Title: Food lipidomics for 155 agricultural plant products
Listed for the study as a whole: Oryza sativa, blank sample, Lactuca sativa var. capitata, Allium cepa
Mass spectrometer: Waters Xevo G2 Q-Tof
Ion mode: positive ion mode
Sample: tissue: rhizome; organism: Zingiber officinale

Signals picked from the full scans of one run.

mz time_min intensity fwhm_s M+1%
697.471 6.81 6.4e2 10 -
1175.893 6.81 5.4e2 3 -
673.472 6.81 5.3e2 3 -
1122.835 6.81 5.1e2 8 -
1066.846 6.81 4.8e2 6 -
736.640 6.81 4.5e2 4 -
427.375 6.81 4.1e2 5 -
871.571 6.81 4.1e2 5 -
1050.812 6.81 3.6e2 5 -
1156.870 6.82 1.0e3 4 -
714.527 6.82 9.9e2 5 -
301.207 6.82 5.2e2 4 -
718.524 6.82 4.9e2 4 -
1080.880 6.82 3.9e2 5 -
1218.908 6.83 1.3e3 8 -
1138.863 6.83 1.0e3 5 -
1127.874 6.83 8.9e2 5 -
710.697 6.83 8.8e2 3 -
1125.871 6.83 7.0e2 4 -
1000.725 6.83 6.5e2 3 -
983.759 6.83 4.5e2 5 -
1219.927 6.83 4.1e2 3 -
1104.807 6.83 3.8e2 4 -
1015.770 6.83 3.6e2 7 -
1353.965 6.83 3.4e2 5 -
575.499 6.84 1.4e3 11 -
1064.806 6.84 1.3e3 13 -
1147.880 6.84 9.1e2 5 -
873.706 6.84 8.7e2 6 -
759.580 6.84 7.6e2 3 -
957.784 6.84 6.8e2 3 -
1067.819 6.84 4.9e2 7 -
665.618 6.84 3.6e2 2 -
576.510 6.84 3.5e2 5 -
1160.868 6.84 3.4e2 3 -
900.727 6.84 1.4e3 8 -
169.135 6.84 8.1e2 5 -
692.512 6.84 6.5e2 7 -
1447.948 6.85 9.8e2 3 -
1124.824 6.85 8.6e2 6 -
1282.969 6.85 6.5e2 9 -
688.493 6.85 5.2e2 11 -
1398.025 6.85 3.7e2 6 -
1055.746 6.86 4.9e2 3 -
907.274 6.86 4.5e2 4 -
1049.838 6.86 3.9e2 8 -
710.669 6.86 3.7e2 6 -
1203.948 6.86 3.5e2 6 -
1188.911 6.87 1.0e3 6 37
1077.866 6.87 6.0e2 5 -
114.090 6.87 4.7e2 6 -
1105.872 6.87 4.3e2 12 -
1168.837 6.87 3.8e2 5 -
1150.843 6.88 1.5e3 15 59
1039.765 6.88 1.3e3 3 -
1217.905 6.88 1.2e3 3 -
1040.782 6.88 6.8e2 5 60
1354.992 6.88 5.3e2 7 49
1112.887 6.88 5.2e2 5 -
1040.835 6.89 1.1e3 4 -
874.746 6.89 6.7e2 4 -
1048.831 6.89 5.8e2 5 -
1075.848 6.89 5.4e2 8 -
1219.905 6.89 5.0e2 4 -
1204.892 6.89 4.3e2 4 -
1202.938 6.89 4.3e2 3 -
1175.907 6.89 3.5e2 5 -
1139.829 6.91 1.5e3 5 46
1076.863 6.91 1.1e3 4 -
630.578 6.91 1.1e3 5 41
691.507 6.91 1.0e3 21 -
1182.867 6.91 9.4e2 7 -
629.560 6.91 8.8e2 3 -
980.697 6.91 7.5e2 2 -
1142.880 6.91 6.3e2 4 62
1145.894 6.91 4.6e2 3 -
1215.945 6.91 3.7e2 5 -
1368.001 6.91 3.5e2 5 -
1430.012 6.91 3.3e2 5 -
1450.002 6.92 1.1e3 3 -
1200.897 6.92 1.1e3 6 -
829.709 6.92 8.5e2 6 -
1080.854 6.92 8.1e2 5 -
786.591 6.92 4.6e2 9 -
391.283 6.92 9.7e2 9 42
1093.833 6.92 8.9e2 9 -
783.572 6.92 5.6e2 10 -
1422.048 6.92 5.5e2 6 83
1212.905 6.92 4.8e2 8 -
1063.827 6.92 4.8e2 6 -
1231.903 6.92 4.4e2 6 -
1191.870 6.92 3.9e2 5 -
1281.936 6.92 3.8e2 5 -
1103.859 6.92 3.8e2 6 -
1025.794 6.92 3.5e2 6 68
1160.901 6.93 1.4e3 7 -
147.931 6.93 1.2e3 2 -
575.501 6.93 1.0e3 3 -
1159.925 6.93 7.1e2 5 -
1066.814 6.93 7.0e2 7 -
1142.862 6.93 6.7e2 7 58
1213.931 6.93 6.4e2 3 -
1164.844 6.93 6.2e2 7 -
1155.821 6.93 6.0e2 3 -
673.486 6.93 5.8e2 7 -
1117.846 6.93 5.5e2 3 -
1102.841 6.93 5.3e2 5 -
1129.851 6.93 5.2e2 8 -
984.718 6.93 4.7e2 7 -
780.557 6.93 4.2e2 6 -
1101.854 6.93 4.2e2 11 -
1166.868 6.93 3.9e2 4 -
111.094 6.93 3.8e2 3 -
1118.829 6.93 3.6e2 3 -
1128.874 6.93 1.8e3 6 58
1080.828 6.93 1.1e3 11 -
1008.813 6.93 8.6e2 4 -
1283.940 6.93 6.9e2 2 -
716.512 6.93 6.7e2 3 -
1039.798 6.93 6.6e2 1 -
1360.987 6.93 5.1e2 3 -
1037.847 6.93 3.3e2 5 -
1173.873 6.94 1.7e3 7 -
1114.867 6.94 7.7e2 3 -
1471.040 6.94 6.0e2 3 -
1440.999 6.94 5.0e2 7 93
688.480 6.94 4.0e2 5 -
1159.885 6.95 1.8e3 9 -
1125.848 6.95 1.2e3 6 -
1282.962 6.95 5.9e2 3 -
644.604 6.95 5.4e2 3 -
886.720 6.96 7.8e2 6 -
1101.875 6.96 6.0e2 5 70
692.509 6.96 4.8e2 4 -
1081.846 6.97 1.1e3 6 -
1174.866 6.97 8.1e2 6 35
1470.992 6.97 7.7e2 4 -
1161.869 6.97 7.0e2 4 -
1202.886 6.97 6.2e2 3 71
1184.861 6.97 5.9e2 4 -
599.503 6.97 5.8e2 11 41
1104.874 6.98 5.8e2 7 -
1170.862 6.98 5.3e2 4 -
1090.819 6.98 4.9e2 5 69
1126.822 6.98 4.8e2 4 -
1140.810 6.98 3.9e2 8 -
1472.971 6.99 1.1e3 5 39
915.753 6.99 4.1e2 4 -
885.709 7.00 9.8e2 10 58
1104.831 7.00 9.8e2 5 -
1124.822 7.00 9.1e2 6 -
1151.840 7.00 8.5e2 8 90
914.762 7.00 7.4e2 5 35
1232.909 7.00 5.8e2 12 -
984.817 7.00 3.9e2 5 -
1159.903 7.01 8.9e2 2 -
855.722 7.01 5.4e2 2 -
885.673 7.01 4.8e2 5 -
984.767 7.01 4.5e2 4 -
1148.884 7.01 3.9e2 6 -
837.700 7.01 3.5e2 4 -
155.121 7.01 3.3e2 4 -
1110.801 7.02 8.3e2 3 -
692.518 7.02 5.6e2 8 -
1115.864 7.02 5.6e2 4 -
1453.014 7.02 4.7e2 7 -
151.126 7.02 3.5e2 5 -
854.708 7.02 1.2e3 4 -
846.289 7.02 1.0e3 4 -
1137.842 7.02 9.6e2 5 -
575.494 7.02 8.7e2 5 -
1231.907 7.02 7.9e2 3 -
1061.823 7.02 7.8e2 1 -
1165.881 7.02 4.9e2 2 -
1169.840 7.02 4.4e2 7 -
684.639 7.02 3.8e2 4 -
1068.850 7.02 3.8e2 6 -
1231.960 7.02 3.7e2 2 -
873.720 7.02 3.4e2 2 -
999.734 7.02 3.3e2 10 -
849.294 7.02 3.3e2 5 -
188.963 7.03 7.5e2 3 -
887.734 7.03 4.6e2 4 -
983.715 7.03 3.8e2 3 -
1155.900 7.03 1.0e3 2 -
1096.861 7.03 7.8e2 2 -
715.501 7.03 7.0e2 18 -
1173.862 7.03 6.5e2 3 -
1199.897 7.03 5.4e2 3 -
1382.003 7.03 5.3e2 4 -
1161.915 7.03 4.7e2 10 -
1203.887 7.03 3.8e2 7 -
758.567 7.04 1.6e3 22 -
1440.967 7.04 5.2e2 7 -
171.152 7.04 4.9e2 7 -
1154.923 7.04 4.4e2 5 -
784.582 7.04 4.3e2 2 -
338.344 7.04 3.9e2 5 -
786.598 7.04 3.3e2 6 -
1174.888 7.04 1.0e3 3 -
